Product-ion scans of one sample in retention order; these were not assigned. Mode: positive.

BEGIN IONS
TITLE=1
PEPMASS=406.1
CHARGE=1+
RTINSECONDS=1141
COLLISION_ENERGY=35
121.1 5
124.1 3
250.2 8
268.1 18
269.1 3
370.2 4
388.0 100
389.1 19
END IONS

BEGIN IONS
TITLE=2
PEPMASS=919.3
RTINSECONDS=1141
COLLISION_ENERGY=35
293.2 3
303.1 100
304.3 16
465.2 19
466.1 5
603.2 3
610.2 3
691.2 4
757.1 91
758.1 25
765.1 3
772.3 4
837.3 10
838.4 4
END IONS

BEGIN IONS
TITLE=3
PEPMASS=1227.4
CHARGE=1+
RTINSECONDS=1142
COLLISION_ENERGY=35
579.2 8
580.3 2
741.2 13
742.2 4
903.2 4
1033.1 13
1034.2 5
1195.2 100
1196.3 47
END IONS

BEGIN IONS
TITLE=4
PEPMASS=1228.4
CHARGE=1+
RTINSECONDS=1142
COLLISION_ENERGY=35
579.2 5
580.2 2
741.2 10
742.2 3
903.2 2
1033.2 10
1034.2 5
1195.2 100
1196.2 45
1197.3 18
END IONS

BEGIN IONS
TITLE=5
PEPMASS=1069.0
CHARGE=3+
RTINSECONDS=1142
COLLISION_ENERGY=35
1016.8 93
1017.7 58
1034.6 49
1039.7 91
1040.7 53
1045.5 80
1046.2 93
1048.3 100
1049.2 70
1051.6 85
1485.2 94
1494.0 80
1502.0 50
1502.9 48
END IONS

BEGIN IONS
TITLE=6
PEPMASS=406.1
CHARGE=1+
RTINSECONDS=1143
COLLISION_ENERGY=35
121.1 4
124.1 3
250.2 7
268.2 16
269.2 2
370.1 5
388.1 100
389.1 19
END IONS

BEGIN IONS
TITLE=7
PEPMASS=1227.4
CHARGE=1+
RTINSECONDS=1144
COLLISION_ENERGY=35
579.2 7
741.1 13
742.1 3
903.0 3
1033.2 11
1034.2 5
1195.2 100
1196.2 44
END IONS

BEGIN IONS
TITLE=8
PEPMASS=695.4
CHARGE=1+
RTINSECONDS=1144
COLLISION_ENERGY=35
222.2 93
223.2 8
293.3 100
294.4 12
457.3 20
472.4 14
474.3 38
475.3 9
513.4 9
531.4 42
532.5 10
677.5 14
678.4 39
679.4 12
END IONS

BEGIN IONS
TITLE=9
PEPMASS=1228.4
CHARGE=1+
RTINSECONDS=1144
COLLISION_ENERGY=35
579.2 5
741.1 9
742.1 4
903.2 2
1033.2 8
1034.1 5
1195.2 100
1196.2 51
1197.3 15
END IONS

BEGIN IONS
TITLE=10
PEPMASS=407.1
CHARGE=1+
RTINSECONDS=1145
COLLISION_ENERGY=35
121.1 3
250.2 6
268.2 18
370.1 4
388.1 100
389.1 20
390.2 3
END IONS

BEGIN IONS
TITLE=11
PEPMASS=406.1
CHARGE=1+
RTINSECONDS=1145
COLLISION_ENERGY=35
121.1 5
124.1 4
250.2 8
268.1 20
269.2 3
370.2 3
388.1 100
389.1 20
END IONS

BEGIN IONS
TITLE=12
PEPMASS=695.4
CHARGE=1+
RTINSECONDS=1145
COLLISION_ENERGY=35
221.1 9
222.2 100
223.3 9
293.2 95
294.4 14
457.3 33
472.4 9
474.3 39
475.4 11
513.4 11
531.3 46
677.7 9
678.4 41
679.5 13
END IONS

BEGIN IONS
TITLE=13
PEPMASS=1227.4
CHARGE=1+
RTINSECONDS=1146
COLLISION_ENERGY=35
579.3 9
741.1 11
742.3 3
1033.2 10
1034.3 7
1195.2 100
1196.2 45
END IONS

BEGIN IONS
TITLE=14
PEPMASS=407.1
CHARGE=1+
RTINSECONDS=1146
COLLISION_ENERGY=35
121.2 4
124.1 2
250.1 7
268.2 17
269.2 2
370.1 5
388.1 100
389.1 19
390.2 3
END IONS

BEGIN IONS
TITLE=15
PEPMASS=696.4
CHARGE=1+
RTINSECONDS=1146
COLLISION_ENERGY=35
221.2 9
222.2 83
223.1 10
293.3 100
294.3 15
457.2 33
458.3 9
474.3 48
513.4 12
531.4 44
614.0 9
677.6 18
678.4 34
679.4 15
END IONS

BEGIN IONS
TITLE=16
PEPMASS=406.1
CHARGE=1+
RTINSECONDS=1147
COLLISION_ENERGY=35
121.1 4
124.1 3
250.1 8
268.2 20
370.1 4
388.0 100
389.1 21
END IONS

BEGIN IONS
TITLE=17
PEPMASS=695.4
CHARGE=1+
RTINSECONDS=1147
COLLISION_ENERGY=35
222.1 95
223.3 13
293.1 100
294.3 22
457.3 30
474.4 42
475.3 9
513.3 16
531.4 39
532.4 11
613.8 12
677.5 15
678.5 42
679.5 15
END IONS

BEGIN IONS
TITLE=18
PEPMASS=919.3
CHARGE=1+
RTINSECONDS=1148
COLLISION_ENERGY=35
303.1 100
304.3 9
465.0 24
466.2 3
611.1 3
757.1 84
758.2 24
END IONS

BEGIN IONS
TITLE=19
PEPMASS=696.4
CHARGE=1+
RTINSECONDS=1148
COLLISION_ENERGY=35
222.1 81
223.2 11
293.2 100
294.2 16
457.3 30
474.4 43
475.4 13
513.5 13
531.4 42
532.5 11
613.9 14
677.5 12
678.5 41
679.5 15
END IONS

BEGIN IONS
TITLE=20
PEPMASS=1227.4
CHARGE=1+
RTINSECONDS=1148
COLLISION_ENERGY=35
579.2 6
580.2 2
741.1 13
742.1 5
903.2 2
1033.1 11
1034.3 4
1185.6 2
1195.2 100
1196.2 43
END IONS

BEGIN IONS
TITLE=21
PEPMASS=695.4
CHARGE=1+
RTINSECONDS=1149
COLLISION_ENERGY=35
221.3 10
222.1 94
293.2 100
294.4 16
457.3 28
472.4 10
474.4 46
513.4 16
531.3 42
614.0 25
614.9 10
677.5 18
678.4 39
679.4 13
END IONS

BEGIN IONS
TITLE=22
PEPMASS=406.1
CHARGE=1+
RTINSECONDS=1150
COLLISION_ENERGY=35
121.2 4
124.1 3
250.2 7
268.2 19
269.1 2
370.1 5
388.1 100
389.1 17
END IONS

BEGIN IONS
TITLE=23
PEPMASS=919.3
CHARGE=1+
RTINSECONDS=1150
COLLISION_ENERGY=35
303.1 100
304.2 11
465.1 26
466.2 4
611.2 3
757.2 84
758.2 27
END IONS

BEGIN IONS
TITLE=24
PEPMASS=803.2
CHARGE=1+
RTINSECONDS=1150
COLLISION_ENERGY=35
257.1 5
275.0 13
293.2 100
317.1 5
349.2 18
495.5 4
511.0 15
640.7 4
712.1 8
732.6 4
736.5 7
753.0 4
784.5 5
785.2 15
END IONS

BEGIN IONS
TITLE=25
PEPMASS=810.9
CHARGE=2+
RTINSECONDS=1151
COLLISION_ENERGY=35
666.1 16
680.1 56
681.2 12
722.7 14
727.7 5
736.7 100
737.6 13
788.2 18
793.2 6
1065.5 9
1066.6 5
1164.6 18
1165.6 9
1221.7 8
END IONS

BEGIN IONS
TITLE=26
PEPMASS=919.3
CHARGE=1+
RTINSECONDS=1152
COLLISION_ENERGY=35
303.2 100
304.2 10
465.1 21
466.2 3
757.2 87
758.3 22
END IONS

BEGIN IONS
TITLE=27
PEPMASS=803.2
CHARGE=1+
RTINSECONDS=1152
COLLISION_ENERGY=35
275.2 13
293.1 100
317.0 8
349.1 9
493.5 7
510.9 29
576.7 10
679.7 11
731.3 9
736.5 21
777.4 17
780.5 8
785.1 31
786.4 9
END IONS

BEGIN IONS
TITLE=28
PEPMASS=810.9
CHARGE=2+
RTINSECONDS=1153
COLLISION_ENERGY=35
666.0 25
666.9 13
680.1 100
681.1 24
722.6 29
728.1 12
736.4 81
737.1 90
788.1 31
793.1 12
1164.6 30
1165.7 22
1221.7 14
1222.7 10
END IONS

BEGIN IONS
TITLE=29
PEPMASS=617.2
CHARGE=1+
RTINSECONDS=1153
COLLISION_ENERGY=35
187.2 16
263.2 9
264.6 5
265.3 6
293.1 10
301.2 8
311.1 99
312.2 18
408.3 6
425.2 100
426.2 23
443.3 7
599.2 57
600.3 19
END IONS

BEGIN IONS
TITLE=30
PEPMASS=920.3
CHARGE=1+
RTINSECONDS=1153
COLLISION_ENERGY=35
303.1 100
304.2 17
305.2 2
465.1 31
466.2 5
757.2 88
758.2 29
759.3 6
END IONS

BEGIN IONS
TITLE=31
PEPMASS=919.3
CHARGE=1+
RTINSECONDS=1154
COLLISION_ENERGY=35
303.1 100
304.3 15
465.1 20
466.1 5
757.1 80
758.3 24
END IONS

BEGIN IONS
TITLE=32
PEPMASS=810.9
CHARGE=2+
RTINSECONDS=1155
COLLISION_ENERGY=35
666.1 29
679.8 57
680.6 61
722.7 36
728.0 15
736.4 100
737.2 82
787.9 16
788.5 22
793.5 14
1065.6 15
1164.6 35
1165.6 20
1221.6 17
END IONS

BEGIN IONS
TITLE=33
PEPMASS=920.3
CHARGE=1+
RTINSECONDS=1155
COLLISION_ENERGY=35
303.1 100
304.2 14
305.2 2
465.1 27
466.2 7
757.2 89
758.2 35
759.2 11
END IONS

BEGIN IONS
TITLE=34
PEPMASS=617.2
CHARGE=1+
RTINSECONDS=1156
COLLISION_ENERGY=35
187.1 15
263.3 9
265.2 10
293.3 10
301.2 13
311.2 100
312.2 14
407.3 6
425.1 92
426.2 25
443.2 6
571.4 6
599.3 56
600.3 21
END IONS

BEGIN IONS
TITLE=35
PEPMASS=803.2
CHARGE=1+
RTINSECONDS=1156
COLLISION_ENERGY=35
293.2 100
317.1 15
494.5 16
511.0 25
674.0 18
680.0 32
722.2 22
723.5 15
729.5 16
736.3 64
747.7 16
785.1 43
786.2 23
790.4 23
END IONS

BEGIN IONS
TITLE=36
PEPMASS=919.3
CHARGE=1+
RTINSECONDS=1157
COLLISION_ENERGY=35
303.1 100
304.1 15
465.1 22
466.2 4
757.1 90
758.1 28
END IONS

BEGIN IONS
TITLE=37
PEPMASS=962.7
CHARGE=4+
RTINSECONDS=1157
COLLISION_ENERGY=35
917.5 46
926.6 67
930.1 54
933.2 49
934.3 52
947.4 100
1152.4 69
1222.1 43
1222.8 63
1236.8 41
1237.9 40
1239.9 51
1240.6 53
1245.8 68
END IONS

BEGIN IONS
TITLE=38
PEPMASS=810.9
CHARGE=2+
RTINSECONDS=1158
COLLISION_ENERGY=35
666.1 27
667.2 10
680.1 92
681.1 17
722.6 20
736.4 80
737.1 100
787.9 21
788.6 15
793.2 11
1065.6 14
1164.5 30
1165.6 22
1221.7 18
END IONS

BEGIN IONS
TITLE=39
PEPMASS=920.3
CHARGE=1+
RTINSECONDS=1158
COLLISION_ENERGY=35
293.2 3
303.1 100
304.2 17
465.1 28
466.2 5
757.2 96
758.2 37
759.2 6
836.9 2
837.9 5
END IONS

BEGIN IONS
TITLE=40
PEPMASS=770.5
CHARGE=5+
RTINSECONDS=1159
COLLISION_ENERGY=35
744.3 11
756.3 10
912.5 10
917.3 15
920.8 13
926.0 13
927.5 10
930.2 34
930.9 40
931.6 11
934.6 65
935.4 100
936.8 12
941.5 28
END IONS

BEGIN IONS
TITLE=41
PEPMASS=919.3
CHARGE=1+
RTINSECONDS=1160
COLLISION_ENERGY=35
293.2 2
303.1 100
304.2 14
464.5 3
465.2 22
466.1 4
610.4 4
691.2 3
757.1 83
758.2 23
765.2 2
837.2 5
838.4 2
END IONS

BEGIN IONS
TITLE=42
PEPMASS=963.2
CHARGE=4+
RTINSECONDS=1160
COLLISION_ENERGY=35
923.0 42
924.3 60
932.9 42
933.8 56
938.6 63
943.5 40
945.1 42
947.4 80
1152.3 100
1194.9 69
1222.3 77
1245.5 43
1246.3 69
1247.2 42
END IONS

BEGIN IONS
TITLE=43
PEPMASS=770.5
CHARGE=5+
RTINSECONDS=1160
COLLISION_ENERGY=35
732.5 15
752.5 11
754.7 22
912.8 12
916.5 14
920.6 13
923.7 17
927.8 12
930.5 64
931.2 14
934.3 21
935.0 100
935.9 22
941.3 17
END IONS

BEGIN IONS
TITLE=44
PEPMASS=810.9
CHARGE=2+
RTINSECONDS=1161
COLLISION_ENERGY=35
666.1 21
680.1 62
681.1 10
722.7 16
727.5 6
736.7 100
737.6 21
788.1 19
1065.5 9
1066.5 6
1164.7 20
1165.6 9
1221.6 10
1222.7 5
END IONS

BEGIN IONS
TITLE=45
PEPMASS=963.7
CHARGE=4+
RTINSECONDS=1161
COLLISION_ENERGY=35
924.8 40
926.3 52
933.4 88
934.6 65
940.6 29
945.3 32
947.2 73
1152.2 50
1194.8 44
1222.3 43
1231.3 37
1238.7 30
1245.8 100
1246.7 41
END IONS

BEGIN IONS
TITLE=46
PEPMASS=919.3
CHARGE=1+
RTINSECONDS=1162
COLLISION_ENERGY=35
293.1 4
303.1 100
304.1 13
465.2 28
466.2 4
603.2 4
610.2 5
627.1 2
691.0 4
757.1 87
758.2 29
765.2 3
837.2 6
838.2 3
END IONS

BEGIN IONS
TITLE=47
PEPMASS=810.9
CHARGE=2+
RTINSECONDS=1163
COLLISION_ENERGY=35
665.8 11
680.0 44
680.6 28
722.6 19
736.6 100
737.6 20
788.1 16
793.6 7
1065.5 9
1066.5 6
1164.6 20
1165.6 12
1221.7 7
1222.6 7
END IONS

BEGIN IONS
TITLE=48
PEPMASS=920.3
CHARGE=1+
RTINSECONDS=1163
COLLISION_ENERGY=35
293.1 5
303.1 99
304.1 15
305.3 3
465.2 30
466.1 7
610.1 3
691.2 3
756.6 10
757.2 100
758.2 29
759.3 9
772.8 3
837.3 9
END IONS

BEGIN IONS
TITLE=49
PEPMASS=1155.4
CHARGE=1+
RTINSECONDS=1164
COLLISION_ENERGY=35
521.3 44
683.2 97
684.2 10
845.1 14
846.1 5
975.2 49
976.1 10
991.5 5
1057.6 5
1065.0 7
1071.8 5
1072.9 7
1137.2 100
1138.3 20
END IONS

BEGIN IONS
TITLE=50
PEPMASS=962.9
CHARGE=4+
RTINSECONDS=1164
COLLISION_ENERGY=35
802.5 71
907.9 55
924.2 68
926.2 77
939.1 53
942.7 100
943.5 64
946.5 64
1188.5 58
1228.6 63
1233.7 68
1237.8 75
1240.3 86
1245.3 94
END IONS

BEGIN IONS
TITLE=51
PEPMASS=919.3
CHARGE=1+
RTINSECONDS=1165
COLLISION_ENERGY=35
293.1 3
303.1 100
304.2 11
465.1 27
466.2 3
627.1 3
739.1 2
757.1 96
758.1 29
837.1 4
838.0 3
END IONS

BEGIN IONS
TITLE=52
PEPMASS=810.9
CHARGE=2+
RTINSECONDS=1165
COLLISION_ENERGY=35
666.1 18
680.1 53
681.0 11
722.6 16
728.0 5
736.6 100
737.6 19
788.2 14
793.6 6
1065.5 10
1164.6 15
1165.6 13
1221.6 7
1222.6 6
END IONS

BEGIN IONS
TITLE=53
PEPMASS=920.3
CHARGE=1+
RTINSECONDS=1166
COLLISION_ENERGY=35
293.2 4
303.1 99
304.1 16
305.2 3
465.1 29
466.2 4
611.4 3
627.2 3
691.2 2
757.1 100
758.2 30
759.3 8
END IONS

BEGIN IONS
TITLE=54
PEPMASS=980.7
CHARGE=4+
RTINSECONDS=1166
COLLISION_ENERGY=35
947.9 54
952.8 37
954.0 63
956.3 40
958.3 48
958.9 100
962.3 62
963.3 77
1152.1 72
1238.5 40
1239.6 54
1245.6 53
1246.6 47
1270.8 41
END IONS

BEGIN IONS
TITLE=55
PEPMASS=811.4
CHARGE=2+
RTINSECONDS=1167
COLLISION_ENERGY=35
666.1 17
679.8 29
680.4 29
681.2 12
722.3 9
723.0 9
727.7 7
736.6 100
737.5 15
788.1 17
1065.6 9
1164.6 18
1165.6 12
1221.7 8
END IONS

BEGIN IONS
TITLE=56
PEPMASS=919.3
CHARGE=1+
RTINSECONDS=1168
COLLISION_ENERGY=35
303.2 100
304.1 16
465.1 28
466.1 4
627.1 4
757.1 84
758.2 24
END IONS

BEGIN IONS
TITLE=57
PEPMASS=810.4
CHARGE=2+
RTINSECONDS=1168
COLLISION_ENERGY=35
665.9 12
666.7 12
679.8 35
680.5 30
722.7 11
736.6 100
737.6 19
787.9 8
788.6 10
793.1 7
1164.6 20
1165.6 8
1221.6 9
1222.6 7
END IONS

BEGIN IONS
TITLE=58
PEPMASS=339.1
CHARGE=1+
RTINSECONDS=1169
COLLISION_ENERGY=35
119.1 3
147.1 100
148.2 3
163.0 6
164.1 7
END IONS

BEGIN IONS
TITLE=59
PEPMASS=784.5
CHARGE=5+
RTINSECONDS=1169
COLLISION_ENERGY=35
747.4 16
768.0 11
930.3 14
934.7 10
944.0 16
945.8 13
947.0 12
948.1 37
949.0 21
952.7 100
953.4 25
959.0 22
959.7 16
960.6 12
END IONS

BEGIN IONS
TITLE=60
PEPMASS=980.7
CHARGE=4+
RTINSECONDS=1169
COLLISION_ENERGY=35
924.0 55
929.0 68
930.5 62
936.7 82
948.3 73
955.2 51
958.7 85
965.3 57
1152.3 97
1153.6 94
1240.5 80
1246.3 78
1260.3 52
1269.7 100
END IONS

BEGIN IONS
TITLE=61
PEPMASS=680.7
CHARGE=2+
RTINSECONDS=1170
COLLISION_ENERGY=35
372.9 74
373.8 5
453.7 12
454.4 4
599.8 100
600.8 7
744.3 3
906.2 5
907.3 3
END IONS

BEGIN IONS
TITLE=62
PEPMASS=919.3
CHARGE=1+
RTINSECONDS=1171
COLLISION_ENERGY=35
303.1 100
304.2 12
465.2 23
466.4 3
611.2 2
756.6 7
757.2 71
758.2 26
END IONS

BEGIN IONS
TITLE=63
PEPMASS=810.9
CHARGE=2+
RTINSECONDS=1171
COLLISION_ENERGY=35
666.2 40
680.0 85
681.1 25
722.6 21
736.4 100
737.1 90
788.0 16
788.8 15
793.2 10
1065.6 10
1164.6 31
1165.5 15
1221.6 13
1222.7 10
END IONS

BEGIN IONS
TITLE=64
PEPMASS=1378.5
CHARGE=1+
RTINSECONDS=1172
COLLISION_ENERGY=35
506.3 31
668.1 52
744.3 16
830.2 51
906.3 84
907.3 22
1122.1 19
1127.2 25
1179.3 82
1180.4 18
1198.2 100
1199.3 42
1358.4 17
1360.4 19
END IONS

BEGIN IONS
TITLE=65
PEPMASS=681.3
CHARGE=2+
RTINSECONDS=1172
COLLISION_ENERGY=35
371.7 3
372.9 66
373.8 9
453.9 15
598.8 4
599.9 100
600.8 14
744.3 4
906.2 6
907.4 3
END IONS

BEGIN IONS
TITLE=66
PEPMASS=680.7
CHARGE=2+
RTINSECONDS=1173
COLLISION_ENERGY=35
293.2 2
371.8 2
372.9 100
373.8 6
453.6 13
454.3 7
526.7 3
599.3 30
599.9 99
600.8 15
744.3 4
745.3 2
906.3 7
907.3 3
END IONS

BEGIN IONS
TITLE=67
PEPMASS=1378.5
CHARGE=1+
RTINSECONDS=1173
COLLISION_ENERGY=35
668.2 45
744.5 23
830.1 49
904.3 21
905.7 27
906.3 72
907.3 37
924.4 27
1127.3 49
1179.2 53
1180.4 31
1198.2 100
1199.3 48
1358.4 34
END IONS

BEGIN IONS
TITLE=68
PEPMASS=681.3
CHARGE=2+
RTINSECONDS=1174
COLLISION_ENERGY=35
293.1 3
371.8 3
372.9 74
373.9 7
453.6 10
454.3 5
598.8 11
599.9 100
600.9 17
744.3 3
906.1 6
907.3 4
END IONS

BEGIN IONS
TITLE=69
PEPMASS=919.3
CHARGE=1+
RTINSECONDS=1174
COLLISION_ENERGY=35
303.1 100
304.2 9
465.1 21
466.2 3
603.2 2
610.9 4
691.6 3
757.2 75
758.2 21
837.4 3
END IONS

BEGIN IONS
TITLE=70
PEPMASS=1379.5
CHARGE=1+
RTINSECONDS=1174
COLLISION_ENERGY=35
506.3 24
668.2 36
830.1 45
906.3 92
907.4 38
924.5 23
1127.3 67
1128.3 39
1179.2 54
1180.3 36
1198.4 98
1199.4 54
1359.3 39
1360.4 100
END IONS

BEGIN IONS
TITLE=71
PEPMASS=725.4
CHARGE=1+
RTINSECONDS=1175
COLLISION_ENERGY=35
222.2 68
252.2 73
293.2 100
294.3 18
323.2 39
487.4 27
504.3 62
513.4 16
531.3 36
532.4 15
561.4 24
707.5 22
708.4 53
709.5 16
END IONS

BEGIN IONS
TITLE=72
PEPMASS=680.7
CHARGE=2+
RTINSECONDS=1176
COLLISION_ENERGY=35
293.2 3
371.8 12
372.9 74
373.8 6
452.8 2
453.7 9
598.8 23
599.9 100
600.8 7
744.3 3
906.3 8
907.4 2
END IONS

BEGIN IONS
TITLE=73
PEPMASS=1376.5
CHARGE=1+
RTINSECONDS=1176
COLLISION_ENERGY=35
668.1 28
830.1 29
904.4 35
905.6 35
906.3 69
907.3 26
1127.3 96
1128.2 26
1179.3 53
1180.3 27
1196.3 30
1198.3 100
1199.3 35
1358.3 85
END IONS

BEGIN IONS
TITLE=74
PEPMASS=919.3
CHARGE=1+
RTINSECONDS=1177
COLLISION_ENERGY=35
303.1 100
304.3 10
429.3 2
465.1 22
466.1 3
611.2 2
757.1 87
758.2 25
837.2 5
899.8 2
END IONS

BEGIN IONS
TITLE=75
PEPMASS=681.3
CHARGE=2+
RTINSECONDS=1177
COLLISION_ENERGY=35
293.2 4
371.8 15
372.9 80
373.8 9
452.9 5
453.9 16
598.6 30
599.6 100
600.4 59
744.3 4
745.4 2
904.2 2
906.3 7
907.3 3
END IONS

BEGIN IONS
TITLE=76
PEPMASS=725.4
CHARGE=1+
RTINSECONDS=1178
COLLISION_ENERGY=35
222.1 44
252.2 91
293.2 100
294.3 15
323.3 41
487.3 20
504.4 41
505.4 13
531.3 26
543.4 15
561.4 37
707.5 16
708.4 44
709.5 15
END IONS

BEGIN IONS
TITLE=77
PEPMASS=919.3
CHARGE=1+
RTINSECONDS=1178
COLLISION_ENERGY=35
303.1 100
304.1 12
465.1 21
466.1 4
611.1 3
757.1 84
758.1 20
837.2 5
END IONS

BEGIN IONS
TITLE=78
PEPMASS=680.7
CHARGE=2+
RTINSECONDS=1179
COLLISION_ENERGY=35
293.2 4
371.9 22
372.9 73
373.8 6
452.9 9
453.9 9
598.8 64
599.9 100
600.8 8
742.4 3
744.5 3
904.0 3
906.4 7
907.5 3
END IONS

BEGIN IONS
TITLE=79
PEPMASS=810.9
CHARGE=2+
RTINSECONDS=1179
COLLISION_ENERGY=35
666.1 24
680.1 92
681.0 20
722.7 26
736.4 92
737.1 100
787.8 10
788.5 13
793.2 13
1065.5 16
1164.6 26
1165.6 19
1221.5 18
1222.6 11
END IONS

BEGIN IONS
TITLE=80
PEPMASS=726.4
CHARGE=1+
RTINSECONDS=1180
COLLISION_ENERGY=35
222.3 46
252.2 63
293.2 100
294.2 27
323.3 48
487.3 24
504.4 36
531.3 23
543.4 18
561.4 52
643.8 20
707.6 42
708.5 55
709.5 23
END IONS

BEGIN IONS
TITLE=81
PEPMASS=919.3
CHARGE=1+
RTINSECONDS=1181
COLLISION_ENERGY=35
303.2 100
304.3 8
465.2 21
466.2 8
610.9 3
757.1 86
758.2 23
END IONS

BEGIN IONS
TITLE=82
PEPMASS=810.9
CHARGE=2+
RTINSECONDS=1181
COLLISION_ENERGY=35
666.1 16
680.1 58
680.9 11
722.7 16
727.7 6
736.6 100
737.5 16
788.5 11
793.6 6
1065.5 6
1164.6 22
1165.7 8
1221.6 9
1222.7 7
END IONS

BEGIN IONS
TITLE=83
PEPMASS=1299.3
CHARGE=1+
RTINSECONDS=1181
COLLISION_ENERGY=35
387.1 4
431.2 6
463.2 3
491.1 2
609.2 3
623.2 3
637.2 2
655.1 13
683.2 100
684.3 18
845.1 14
846.1 4
1137.0 24
1138.2 11
END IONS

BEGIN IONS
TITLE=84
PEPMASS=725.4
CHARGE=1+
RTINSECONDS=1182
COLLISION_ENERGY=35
222.2 67
252.1 73
293.3 86
323.3 42
417.8 27
504.2 34
514.9 31
531.4 37
561.5 29
643.5 36
706.8 100
707.7 34
708.4 58
709.4 36
END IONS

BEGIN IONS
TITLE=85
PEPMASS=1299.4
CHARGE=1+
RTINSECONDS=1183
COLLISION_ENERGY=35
387.2 3
431.1 7
463.1 2
609.3 2
637.2 4
655.2 9
665.3 3
683.1 100
684.1 18
845.0 18
846.1 3
1137.0 32
1138.1 10
END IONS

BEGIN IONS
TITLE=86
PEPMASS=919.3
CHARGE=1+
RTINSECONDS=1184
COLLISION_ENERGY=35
303.2 100
304.1 14
465.1 24
466.2 3
611.1 3
627.2 2
757.1 76
758.2 20
END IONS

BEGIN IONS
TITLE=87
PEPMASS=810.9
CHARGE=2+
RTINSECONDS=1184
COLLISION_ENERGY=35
665.9 12
666.7 9
679.9 28
680.5 29
722.7 15
727.6 7
736.7 100
737.6 14
788.1 15
1065.5 9
1164.5 17
1165.6 11
1221.5 11
1222.6 6
END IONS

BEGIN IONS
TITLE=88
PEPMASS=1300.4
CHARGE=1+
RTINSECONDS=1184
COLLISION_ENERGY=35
387.1 2
431.2 4
463.3 3
637.2 4
655.1 10
656.2 4
683.2 100
684.1 29
685.3 6
845.0 14
846.1 6
1137.1 33
1138.1 11
1139.2 4
END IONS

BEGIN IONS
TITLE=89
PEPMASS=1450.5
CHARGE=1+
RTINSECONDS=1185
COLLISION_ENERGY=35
726.1 3
802.3 8
803.4 3
964.3 30
965.3 9
1126.4 6
1127.4 2
1256.4 18
1257.3 7
1374.4 2
1416.3 4
1418.3 100
1419.4 52
END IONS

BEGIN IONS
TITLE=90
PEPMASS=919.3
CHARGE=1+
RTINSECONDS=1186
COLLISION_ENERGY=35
303.2 100
304.2 10
465.1 19
466.1 3
611.1 5
612.2 2
757.1 75
758.2 24
END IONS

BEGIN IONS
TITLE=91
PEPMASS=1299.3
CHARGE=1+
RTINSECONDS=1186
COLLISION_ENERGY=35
387.2 3
431.0 4
637.1 3
655.2 12
656.2 2
683.1 100
684.2 15
845.0 14
846.1 3
1137.1 25
1138.1 7
END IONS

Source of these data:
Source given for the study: Solanum melongena
Mass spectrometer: LTQ-FT (Thermo Fisher Scientific)
Sample: cultivar: Senryounigou; tissue: peel of fruit; organism: Solanum melongena
Study: Comparison of metabolites among eggplant fruit tissues
Accession: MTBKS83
